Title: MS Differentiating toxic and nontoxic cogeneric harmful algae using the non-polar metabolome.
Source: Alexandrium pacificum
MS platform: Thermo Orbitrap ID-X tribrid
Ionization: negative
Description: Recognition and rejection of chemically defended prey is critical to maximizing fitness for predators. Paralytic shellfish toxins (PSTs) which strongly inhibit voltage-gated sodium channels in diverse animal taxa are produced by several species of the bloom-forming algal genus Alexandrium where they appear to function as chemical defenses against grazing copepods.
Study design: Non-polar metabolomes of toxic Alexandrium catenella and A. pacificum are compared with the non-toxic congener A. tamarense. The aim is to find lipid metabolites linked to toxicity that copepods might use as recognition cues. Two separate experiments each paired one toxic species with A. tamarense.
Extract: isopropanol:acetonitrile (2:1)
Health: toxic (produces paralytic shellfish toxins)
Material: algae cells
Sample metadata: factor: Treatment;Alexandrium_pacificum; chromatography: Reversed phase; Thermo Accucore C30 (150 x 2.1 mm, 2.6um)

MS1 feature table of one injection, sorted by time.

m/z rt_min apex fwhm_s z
381.264 1.26 1.6e5 12 -
357.207 1.26 1.5e5 17 1
1159.624 1.26 1.3e5 4 -
453.250 1.26 1.1e5 13 1
502.339 1.27 2.5e5 7 1
551.255 1.27 1.5e5 9 -
616.315 1.27 1.2e5 6 -
397.260 1.27 1.2e5 11 -
208.098 1.29 4.1e5 7 1
736.340 1.29 1.3e5 9 1
373.202 1.29 1.2e5 32 -
1119.645 1.29 1.1e5 4 1
1157.619 1.30 6.1e5 7 1
562.956 1.30 3.4e5 6 1
711.318 1.30 3.1e5 9 1
1279.628 1.30 2.9e5 6 1
849.308 1.30 1.8e5 10 -
355.249 1.30 1.8e5 12 -
791.280 1.31 1.2e5 8 -
787.337 1.32 7.2e5 9 1
673.344 1.32 6.1e5 9 1
833.328 1.32 4.2e5 8 1
293.140 1.32 2.2e5 9 1
323.223 1.32 1.5e5 9 -
1347.696 1.32 1.5e5 4 1
437.255 1.32 1.1e5 7 -
425.291 1.32 1.1e5 27 -
313.239 1.33 4.2e5 12 1
1393.701 1.33 4.0e5 7 1
543.282 1.33 2.7e5 8 -
787.325 1.33 1.9e5 9 1
495.334 1.33 1.4e5 16 1
1201.605 1.33 1.3e5 6 1
327.254 1.34 1.9e5 12 -
531.282 1.34 1.3e5 7 -
1229.633 1.35 2.7e5 4 1
554.333 1.35 2.7e5 9 1
353.233 1.35 2.1e5 13 -
492.319 1.35 1.7e5 9 1
399.275 1.35 1.2e5 17 -
723.360 1.35 1.2e5 8 -
415.270 1.35 1.1e5 13 -
509.277 1.36 5.6e5 3 -
807.436 1.36 1.2e5 4 1
1013.454 1.36 1.1e5 8 -
601.268 1.37 1.1e5 8 -
311.223 1.38 2.8e5 16 -
671.263 1.38 1.3e5 3 -
625.273 1.38 1.3e5 13 -
455.302 1.38 1.0e5 21 -
309.207 1.39 2.2e5 9 -
623.256 1.39 1.4e5 8 1
1037.537 1.40 1.1e5 7 1
536.345 1.41 4.6e5 8 1
833.403 1.41 3.8e5 8 1
463.271 1.41 2.8e5 13 -
212.911 1.41 1.2e5 11 -
173.436 1.41 1.2e5 6 -
572.271 1.42 4.8e5 8 1
293.213 1.42 4.3e5 8 1
325.238 1.42 3.0e5 16 -
1127.724 1.42 2.2e5 4 1
407.153 1.42 1.8e5 5 -
1016.617 1.42 1.7e5 7 1
627.211 1.42 1.2e5 7 -
1065.565 1.43 4.6e5 7 1
369.264 1.43 1.6e5 23 1
529.259 1.44 5.5e5 9 1
291.197 1.44 3.6e5 9 -
821.452 1.44 2.7e5 5 1
317.212 1.44 1.1e5 10 -
365.269 1.45 2.1e5 9 1
645.343 1.45 1.4e5 8 -
505.258 1.46 1.8e5 9 -
1067.580 1.47 3.1e5 3 1
427.307 1.47 1.1e5 27 -
558.327 1.48 3.8e5 9 1
321.174 1.48 2.5e5 8 -
477.323 1.48 1.9e5 8 1
390.232 1.48 1.6e5 8 -
395.280 1.48 1.2e5 19 -
593.242 1.48 1.2e5 9 -
508.314 1.49 3.0e5 8 1
735.336 1.49 1.7e5 9 -
824.471 1.49 1.6e5 7 1
642.331 1.49 1.4e5 7 -
309.174 1.50 5.2e5 9 -
612.953 1.50 3.6e5 5 -
1070.599 1.50 1.7e5 7 -
455.242 1.50 1.3e5 9 -
699.359 1.50 1.3e5 6 -
173.435 1.50 1.3e5 13 -
721.365 1.50 6.1e5 8 1
536.233 1.50 2.6e5 7 1
313.165 1.50 2.4e5 8 -
813.353 1.50 1.7e5 8 -
521.350 1.50 1.4e5 10 -
479.212 1.50 1.4e5 13 -
289.181 1.51 1.4e5 7 -
550.270 1.51 1.4e5 9 -
1206.701 1.51 1.4e5 4 1
671.349 1.52 4.1e5 8 1
823.467 1.52 3.3e5 7 -
574.286 1.52 3.3e5 8 1
540.749 1.52 1.5e5 7 -
423.258 1.52 1.4e5 7 -
772.504 1.52 1.3e5 7 1
412.226 1.53 1.4e5 6 -
643.288 1.53 1.4e5 8 1
933.434 1.53 1.3e5 9 -
673.279 1.53 1.2e5 7 -
511.292 1.54 5.8e5 7 1
490.243 1.54 5.8e5 6 1
1069.596 1.54 3.1e5 7 -
422.255 1.55 5.5e5 6 -
556.349 1.55 4.4e5 8 -
383.280 1.55 4.0e5 9 1
376.249 1.55 2.6e5 6 1
275.202 1.55 2.3e5 8 -
1118.664 1.55 1.9e5 4 1
1018.632 1.56 6.8e5 6 1
496.306 1.56 2.8e5 7 1
574.320 1.56 2.7e5 8 -
544.745 1.56 1.3e5 7 -
934.437 1.56 1.0e5 8 -
446.313 1.57 5.9e5 8 1
542.747 1.57 2.0e5 7 -
409.296 1.57 1.7e5 17 -
1065.667 1.57 1.1e5 4 1
951.689 1.57 1.1e5 6 1
629.280 1.57 1.1e5 9 -
967.669 1.58 3.1e5 4 1
527.287 1.59 1.0e5 6 -
344.231 1.60 2.6e5 8 -
424.247 1.60 1.8e5 9 1
1067.701 1.61 2.3e5 6 1
464.220 1.61 2.3e5 11 -
353.200 1.61 1.9e5 9 1
482.253 1.61 1.3e5 9 -
355.019 1.61 1.2e5 64 -
477.271 1.62 2.5e5 8 -
373.010 1.62 1.5e5 33 -
194.989 1.62 1.1e5 8 -
295.228 1.62 1.1e5 9 -
492.259 1.63 1.5e5 6 1
341.212 1.65 2.9e5 13 -
675.355 1.65 2.5e5 9 -
555.272 1.65 2.4e5 9 -
424.271 1.65 1.4e5 6 -
445.254 1.66 1.6e5 5 1
417.286 1.66 1.2e5 8 -
651.300 1.67 6.3e5 8 1
377.266 1.67 1.5e5 6 1
435.312 1.68 5.6e5 6 1
397.227 1.68 1.4e5 4 -
226.995 1.68 1.1e5 65 -
720.344 1.69 2.1e5 9 1
415.270 1.69 1.3e5 6 -
466.295 1.69 1.2e5 7 -
771.381 1.70 3.4e5 8 1
464.256 1.70 1.4e5 4 -
501.287 1.70 1.1e5 8 -
537.308 1.71 1.8e5 4 1
381.264 1.71 1.6e5 4 -
455.338 1.71 1.2e5 7 -
483.334 1.71 1.1e5 22 -
293.180 1.72 6.3e5 7 1
1144.680 1.72 5.9e5 6 1
365.248 1.72 3.1e5 7 1
573.283 1.72 2.6e5 8 -
397.296 1.72 2.0e5 10 1
452.279 1.72 1.4e5 4 -
736.323 1.72 1.3e5 10 -
788.975 1.72 1.2e5 4 -
674.352 1.73 7.0e5 9 -
508.269 1.73 4.5e5 5 1
703.439 1.73 3.8e5 6 1
1729.099 1.73 2.4e5 3 1
523.365 1.73 1.9e5 10 -
1235.719 1.73 1.7e5 8 1
365.269 1.73 1.5e5 6 -
423.312 1.73 1.5e5 17 -
709.288 1.73 1.2e5 8 -
497.349 1.73 1.2e5 9 -
886.551 1.74 3.3e5 5 1
173.435 1.74 1.4e5 12 -
532.350 1.74 1.4e5 7 -
702.442 1.74 1.2e5 4 -
339.254 1.74 2.0e5 12 -
259.002 1.74 1.4e5 17 -
419.302 1.74 1.2e5 13 -
582.283 1.74 1.0e5 6 -
446.245 1.75 2.2e5 6 -
441.323 1.75 1.6e5 16 -
323.013 1.75 1.3e5 19 -
397.238 1.75 1.2e5 8 -
433.181 1.75 1.1e5 5 -
437.023 1.75 1.1e5 38 -
666.386 1.76 5.9e5 4 1
697.290 1.76 2.0e5 4 -
